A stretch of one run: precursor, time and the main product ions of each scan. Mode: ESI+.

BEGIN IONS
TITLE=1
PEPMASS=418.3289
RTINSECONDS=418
354.3276 999
336.3165 505
355.3310 212
108.0173 149
337.3200 112
109.0337 52
90.0037 36
97.0341 25
356.3348 23
126.0639 21
338.3215 21
END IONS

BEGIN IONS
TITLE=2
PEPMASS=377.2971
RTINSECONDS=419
377.2970 999
123.0525 667
321.2316 595
179.1210 383
359.2840 111
322.2362 97
109.0347 65
303.2197 61
133.0733 52
107.0554 50
135.0542 47
109.0688 44
137.0688 42
95.0536 36
135.0912 33
124.0564 33
335.2495 32
81.0348 31
119.0570 31
121.0732 29
173.1106 29
180.1241 28
163.1260 27
137.1075 27
261.2072 27
147.0925 26
309.2271 26
83.0519 25
317.2729 24
339.1798 23
163.0881 23
175.1234 22
145.0756 22
323.2394 22
331.2855 21
149.1075 21
END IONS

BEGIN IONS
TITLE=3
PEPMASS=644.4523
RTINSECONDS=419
644.4523 999
104.0760 351
132.0750 122
520.5045 30
264.2553 30
502.4960 26
105.0793 19
641.4176 18
500.4833 15
518.4907 14
521.5081 14
339.1819 13
642.4186 12
341.1960 10
611.3727 9
280.2458 9
340.1844 9
325.2017 9
133.0770 8
501.4880 8
327.2247 8
629.3811 8
END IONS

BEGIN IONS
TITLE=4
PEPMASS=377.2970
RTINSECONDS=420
377.2967 999
123.0521 988
321.2309 651
179.1212 397
322.2354 125
109.0340 119
359.2855 112
121.0727 97
95.0526 81
124.0557 76
180.1263 70
119.0567 67
133.0743 64
161.1089 62
137.0697 62
135.0532 61
107.0551 59
109.0705 56
303.2231 55
147.0923 47
317.2759 45
149.0708 41
111.0488 37
175.1259 36
123.0883 35
93.0378 35
335.2469 35
149.1097 29
304.2238 28
339.1813 27
105.0387 27
177.1408 26
165.1027 25
136.0592 25
125.0663 25
135.0874 24
END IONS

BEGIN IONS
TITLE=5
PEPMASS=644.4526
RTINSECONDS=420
644.4529 999
104.0758 424
132.0748 110
520.5101 50
502.4934 49
641.4167 47
264.2542 43
339.1819 35
521.5065 34
325.2018 25
86.0622 24
642.4260 21
133.0780 20
280.2489 20
518.4930 20
341.1968 19
500.4769 17
262.2399 17
503.4965 16
327.2155 15
522.5235 14
105.0802 13
340.1909 12
326.2080 11
252.1275 9
519.4939 9
195.0944 9
72.9927 9
501.5044 9
END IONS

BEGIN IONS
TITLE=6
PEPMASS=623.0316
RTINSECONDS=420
623.0312 999
540.0048 928
477.9855 310
558.0123 250
475.9892 218
393.9645 188
455.9814 173
415.9658 114
413.9716 97
541.0073 83
331.9437 70
351.9507 69
289.9298 59
457.9777 55
353.9478 45
329.9443 44
311.9388 40
END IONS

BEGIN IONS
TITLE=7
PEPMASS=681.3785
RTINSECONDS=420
681.3774 999
337.1676 324
367.1812 195
338.1712 97
679.4572 59
369.1947 58
368.1798 56
339.1839 48
678.3965 43
679.4023 40
678.4640 38
345.1608 37
624.4097 32
362.2456 32
104.0799 32
341.2051 29
593.3388 28
520.3217 28
209.0996 26
341.1424 26
163.0539 26
348.2187 26
353.1822 26
205.0685 25
679.3571 25
131.0581 24
599.1848 24
255.1057 23
340.1834 23
544.2001 23
184.0517 23
353.1498 23
355.1808 23
326.2028 22
335.1387 22
281.1787 22
END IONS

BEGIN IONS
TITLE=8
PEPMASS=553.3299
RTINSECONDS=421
211.1297 999
553.3299 607
319.1942 462
196.1040 389
145.0752 299
223.1309 291
121.0724 287
133.0743 287
121.0372 282
197.1125 272
157.0776 260
263.1280 248
173.1101 245
169.0782 238
221.1138 228
143.0591 219
171.0935 211
195.0968 204
225.1452 200
119.0562 196
197.0752 195
181.0791 188
237.1463 175
212.1378 167
156.0690 163
207.0970 159
320.1980 159
209.1132 156
181.1038 155
163.0896 146
147.0912 145
291.1978 144
194.0892 143
183.0959 141
199.1285 140
275.1627 139
END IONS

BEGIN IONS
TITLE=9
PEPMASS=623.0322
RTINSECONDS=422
623.0319 999
540.0035 782
477.9846 292
558.0153 230
475.9895 182
455.9842 150
393.9629 145
415.9676 111
541.0093 87
413.9706 82
331.9433 79
351.9519 51
353.9479 49
289.9305 41
457.9804 38
483.2797 37
END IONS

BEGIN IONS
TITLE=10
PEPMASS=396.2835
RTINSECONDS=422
396.2856 999
357.2306 389
311.1785 107
135.0898 86
293.1672 82
332.2759 80
137.0512 77
329.1985 73
97.0310 67
381.2560 62
192.1171 61
361.1987 59
303.1120 58
336.3074 58
343.1795 56
339.1785 56
267.1045 54
158.9829 53
355.1965 53
262.2000 51
249.1419 49
107.0543 45
173.1114 44
220.1471 44
203.1595 42
263.1112 42
139.0472 41
END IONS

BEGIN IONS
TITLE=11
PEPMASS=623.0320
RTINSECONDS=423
623.0323 999
540.0042 740
477.9857 303
558.0154 198
393.9644 157
455.9839 149
475.9913 137
413.9706 109
415.9653 101
541.0062 80
331.9444 79
351.9503 65
483.2794 58
457.9779 52
395.9603 44
289.9317 43
353.9471 38
287.9354 37
END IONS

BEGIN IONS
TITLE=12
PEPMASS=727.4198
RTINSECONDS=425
727.4210 999
667.3999 153
668.4002 45
411.2091 29
184.0514 24
725.4111 19
321.3025 18
397.1897 18
424.2544 18
325.2614 16
339.1893 14
669.3968 14
665.3821 14
399.2096 13
412.2096 13
683.4343 13
413.2213 13
381.1927 12
341.1997 11
369.1930 11
123.0154 11
725.3591 10
670.4119 10
413.1880 10
709.3988 10
355.1728 9
423.2492 9
217.1740 9
398.1872 9
367.1780 8
650.3980 8
671.4011 8
109.0688 8
104.0746 8
313.1709 8
329.2319 8
END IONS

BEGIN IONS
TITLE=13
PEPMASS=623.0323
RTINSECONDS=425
623.0320 999
540.0032 880
477.9869 324
558.0161 300
475.9895 185
393.9619 173
455.9826 164
413.9711 132
415.9653 127
541.0061 93
351.9504 68
331.9447 66
457.9799 65
483.2824 61
289.9341 60
291.9253 52
478.9849 46
353.9469 45
311.9376 41
325.2041 40
269.9223 39
333.9383 38
END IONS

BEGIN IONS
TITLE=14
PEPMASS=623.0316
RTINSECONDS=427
623.0303 999
540.0035 749
477.9847 267
558.0149 238
393.9641 189
475.9905 179
455.9827 153
541.0077 94
415.9646 86
331.9440 82
413.9722 81
289.9319 60
351.9498 55
353.9466 48
478.9854 41
457.9797 38
END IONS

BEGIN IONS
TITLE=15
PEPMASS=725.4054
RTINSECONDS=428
725.4048 999
367.1800 298
665.3818 267
381.1961 237
666.3860 114
411.2073 80
368.1865 65
382.1981 57
321.1718 41
667.3898 39
723.3939 39
373.2004 36
412.2103 26
413.2168 21
337.1635 20
184.0526 17
383.1995 17
621.3871 17
681.3782 16
351.1855 15
663.3752 15
397.1895 14
369.1949 13
347.1693 12
669.4057 10
389.1878 10
391.1928 10
390.1962 10
371.1813 10
104.0756 9
682.4089 9
339.1796 9
374.2056 8
185.0566 7
95.0504 7
322.1728 7
END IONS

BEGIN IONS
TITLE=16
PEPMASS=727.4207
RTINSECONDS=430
727.4210 999
411.2080 546
725.4038 321
339.1826 153
412.2143 121
667.3954 104
665.3823 85
367.1821 84
513.3384 78
184.0521 66
351.1817 60
668.4026 56
340.1866 53
381.1951 48
397.1937 46
423.3016 44
666.3779 39
669.4033 39
352.1875 31
355.1764 30
361.2688 30
724.4376 29
510.3291 29
514.3479 26
531.2730 25
104.0791 24
670.4232 23
396.2814 22
321.3091 22
321.1764 21
257.1336 21
409.1632 21
119.0580 20
424.2639 20
476.2886 20
399.1939 18
END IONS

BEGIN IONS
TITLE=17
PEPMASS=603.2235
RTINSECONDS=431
603.2236 999
527.2052 750
499.2082 663
498.2025 568
528.2099 309
500.2134 258
544.2073 168
543.2014 134
526.1969 98
529.1907 92
520.2089 78
483.2109 75
482.2076 62
497.1946 57
501.2203 56
525.1879 54
488.2184 52
545.2130 49
471.2159 48
516.2114 48
472.2209 48
484.1872 46
548.2027 45
530.1930 38
484.2115 37
444.2288 35
521.2104 30
559.2329 28
485.1916 27
575.2290 25
585.2106 24
541.2225 22
546.2199 21
549.2056 18
455.2163 17
517.2156 17
END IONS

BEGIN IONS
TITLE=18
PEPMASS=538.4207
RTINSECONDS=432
104.0760 999
538.4200 815
184.0515 636
124.9711 174
105.0788 82
86.0619 74
166.0426 34
185.0568 33
343.1838 20
END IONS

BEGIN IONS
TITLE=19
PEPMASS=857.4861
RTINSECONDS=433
857.4846 999
797.4641 59
528.3033 46
798.4690 30
513.3379 25
527.2949 13
529.3047 11
855.4850 8
514.3386 7
799.4677 7
482.3555 6
669.6111 6
489.2199 5
501.2149 5
184.0504 5
END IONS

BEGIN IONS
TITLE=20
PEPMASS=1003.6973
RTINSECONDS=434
513.3376 999
514.3409 302
683.3940 173
684.3962 105
695.5253 62
921.5419 54
696.5250 49
515.3430 47
922.5412 40
685.4022 33
349.2004 27
653.3462 24
END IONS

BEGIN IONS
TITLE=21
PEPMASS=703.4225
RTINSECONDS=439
179.0852 999
625.3881 505
700.3936 438
703.4228 433
607.3768 286
626.3868 231
701.3958 216
389.2014 204
361.2048 196
203.1226 191
643.4036 176
701.4341 151
644.4000 144
151.0851 138
371.1757 118
407.2171 117
253.1810 115
180.0896 114
627.3972 111
447.2816 103
608.3796 100
299.1913 91
218.1467 88
445.2656 87
339.1759 83
163.0887 80
181.0800 80
597.3922 79
345.1980 77
390.2040 77
491.2688 77
327.1870 74
311.1900 73
155.0629 72
204.1270 72
161.0718 71
END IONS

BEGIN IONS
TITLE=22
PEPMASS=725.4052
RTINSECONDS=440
367.1801 999
381.1961 753
725.4039 376
368.1816 243
382.1981 179
321.1696 85
369.1864 55
665.3837 46
104.0773 37
337.1625 35
666.3889 24
723.4645 24
371.1645 23
723.4035 23
723.5603 22
667.3954 22
353.1963 22
184.0545 21
128.9288 20
END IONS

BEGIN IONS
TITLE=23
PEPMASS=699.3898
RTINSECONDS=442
699.3887 999
697.4086 206
367.1790 52
353.1974 34
339.1806 28
637.3867 21
381.1983 14
355.1787 12
638.3969 9
368.1822 8
387.2013 8
639.4074 7
341.2021 7
385.1845 6
423.2024 6
354.2042 6
369.1906 6
371.1618 5
321.1791 5
429.2811 5
696.3784 5
325.1625 5
163.0545 5
340.1939 5
383.2163 5
655.3900 5
END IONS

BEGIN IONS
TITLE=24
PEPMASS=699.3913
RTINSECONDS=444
697.4116 999
699.3895 778
637.3878 311
499.3540 268
638.3865 203
643.3978 193
179.0830 188
625.3886 172
367.1799 119
605.2935 108
339.1791 93
500.3597 80
606.3053 78
607.3811 74
383.2114 71
355.1754 66
371.1897 57
397.1902 55
187.0547 53
389.1988 53
407.2122 52
203.1274 51
311.1825 51
341.1955 51
696.3896 48
105.0396 44
385.1928 44
447.2864 44
369.1867 44
399.2129 44
639.3887 42
656.3904 42
626.4039 42
161.0750 41
340.1837 41
337.2051 40
END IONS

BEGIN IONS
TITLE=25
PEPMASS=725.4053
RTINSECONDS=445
725.4043 999
397.1922 195
367.1791 188
665.3819 148
666.3869 75
353.2008 48
368.1834 42
398.1947 42
381.1968 39
667.3886 19
382.2033 10
499.3521 9
321.1721 9
399.2012 8
337.1657 6
369.1901 6
354.2025 5
356.3143 5
END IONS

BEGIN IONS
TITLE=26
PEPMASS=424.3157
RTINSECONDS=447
424.3156 999
360.3145 119
136.0467 67
361.3178 36
150.0641 32
409.2903 30
220.1494 22
422.2992 21
178.0996 19
346.2986 17
206.1329 13
109.0199 10
248.1812 10
290.2313 8
234.1658 7
276.2166 6
122.0298 5
108.0114 5
410.2928 5
291.2336 5
END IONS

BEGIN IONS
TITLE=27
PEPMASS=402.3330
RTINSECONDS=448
338.3317 999
339.3358 207
108.0178 108
340.3398 36
320.3203 23
343.1843 20
END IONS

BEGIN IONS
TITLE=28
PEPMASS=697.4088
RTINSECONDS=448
697.4084 999
367.1792 771
353.1992 604
368.1825 190
354.2030 162
369.1864 26
355.2072 18
END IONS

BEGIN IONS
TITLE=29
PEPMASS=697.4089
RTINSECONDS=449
697.4084 999
367.1791 898
353.1990 674
368.1832 213
354.2029 181
369.1859 35
END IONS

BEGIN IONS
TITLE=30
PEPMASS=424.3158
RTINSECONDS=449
424.3154 999
360.3154 115
422.2999 72
136.0461 64
150.0640 44
206.1315 41
361.3186 37
307.1876 31
325.1961 31
343.2033 31
220.1468 30
346.2996 29
409.2975 29
358.3041 27
123.0176 23
178.0963 22
109.0186 19
276.2154 18
225.1428 18
248.1811 14
421.2429 14
139.0495 14
422.2131 14
149.0548 13
108.0096 12
104.0753 12
362.3230 12
277.2162 11
153.0306 11
410.2933 10
243.1552 10
148.0470 10
381.3095 10
184.0500 9
144.9900 9
225.1058 9
END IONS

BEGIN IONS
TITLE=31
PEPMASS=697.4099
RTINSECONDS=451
697.4092 999
367.1795 979
353.1993 826
368.1817 204
354.2016 142
695.4047 59
381.1967 57
339.1800 55
639.4019 52
511.4655 37
383.2046 36
637.3936 35
149.1086 30
369.1843 29
399.2069 28
382.2021 25
325.1967 24
636.3768 22
341.1931 21
655.4041 21
694.4016 20
END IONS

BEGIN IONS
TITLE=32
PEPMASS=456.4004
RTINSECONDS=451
456.3984 999
84.9940 673
397.3246 121
144.0750 108
295.2861 62
398.3274 58
85.9979 39
109.0711 28
296.2903 21
145.0806 21
121.0751 20
454.2837 19
113.1015 18
277.1860 18
137.1055 18
339.1953 17
204.9764 17
159.0907 17
177.0266 16
399.3243 16
84.9706 15
END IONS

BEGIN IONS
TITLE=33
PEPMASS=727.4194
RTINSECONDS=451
727.4208 999
397.1912 689
398.1954 150
411.2050 131
353.2001 117
725.4044 66
337.1671 64
354.2040 31
339.1824 31
184.0509 27
412.2098 26
321.3034 23
338.1701 22
399.1997 17
424.3143 17
END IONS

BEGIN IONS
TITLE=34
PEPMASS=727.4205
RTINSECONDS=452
397.1914 999
727.4224 984
398.1943 220
353.1999 180
184.0523 91
411.2090 73
337.1693 70
725.4073 68
321.3026 52
325.2683 39
354.2033 36
399.2047 35
256.1732 33
667.3895 31
351.1821 24
END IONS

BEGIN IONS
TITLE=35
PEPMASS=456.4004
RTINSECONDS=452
456.3990 999
84.9940 766
397.3239 163
144.0758 146
377.2927 51
107.0557 48
145.0799 48
256.8882 42
295.2824 40
296.2878 39
85.9978 35
264.2512 33
157.0745 32
277.2779 29
194.9161 29
161.0678 28
159.0919 28
121.0757 26
END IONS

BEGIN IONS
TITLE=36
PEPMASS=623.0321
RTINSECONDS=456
623.0328 999
540.0051 807
477.9859 331
558.0175 273
475.9911 182
393.9638 176
455.9803 167
415.9662 118
413.9701 105
541.0065 88
331.9439 88
621.3912 76
351.9521 70
353.9470 63
289.9306 56
457.9787 52
290.9122 41
478.9810 40
END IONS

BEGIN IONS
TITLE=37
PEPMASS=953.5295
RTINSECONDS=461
953.5298 999
651.2975 73
705.3457 33
652.3058 23
791.4702 20
518.4956 17
706.3568 13
184.0515 11
950.6200 9
582.5427 9
390.0285 8
951.6022 8
639.4012 8
489.2432 8
792.4814 7
641.4086 7
583.5478 6
339.1788 6
365.1019 6
950.6933 6
590.2102 5
311.1370 5
339.2798 5
357.1976 5
519.4969 5
END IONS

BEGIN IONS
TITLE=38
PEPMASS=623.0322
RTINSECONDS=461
623.0319 999
540.0040 718
477.9846 260
558.0156 226
393.9619 153
475.9896 132
413.9693 113
455.9828 101
541.0062 79
415.9645 77
351.9503 68
331.9453 45
289.9311 44
478.9827 40
457.9814 37
290.9152 35
END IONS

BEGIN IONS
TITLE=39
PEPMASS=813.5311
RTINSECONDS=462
813.5303 999
527.2961 588
528.2992 208
529.3051 31
467.2712 31
184.0516 27
753.5033 17
END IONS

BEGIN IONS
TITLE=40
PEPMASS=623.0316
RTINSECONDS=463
623.0323 999
540.0052 748
558.0151 256
477.9847 227
475.9878 167
393.9621 164
455.9821 132
413.9681 101
415.9669 98
331.9411 82
541.0048 75
457.9792 59
351.9497 45
291.9221 43
289.9315 41
339.1828 37
125.9625 37
478.9858 36
476.9929 36
329.9491 36
END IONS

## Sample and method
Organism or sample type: Sarcophyton glaucum
Instrument: maXis
Material: soft coral crude extract
Setting: West Channel
Extract: dichloromethane-methanol (1:1)
Strain: S. glaucum clade F
Method: C18 reverse phase, ESI positive, maXis
Latitude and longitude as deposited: 7.54 N, 134.47 E
Study: Sarcophyton coral samples from Palau
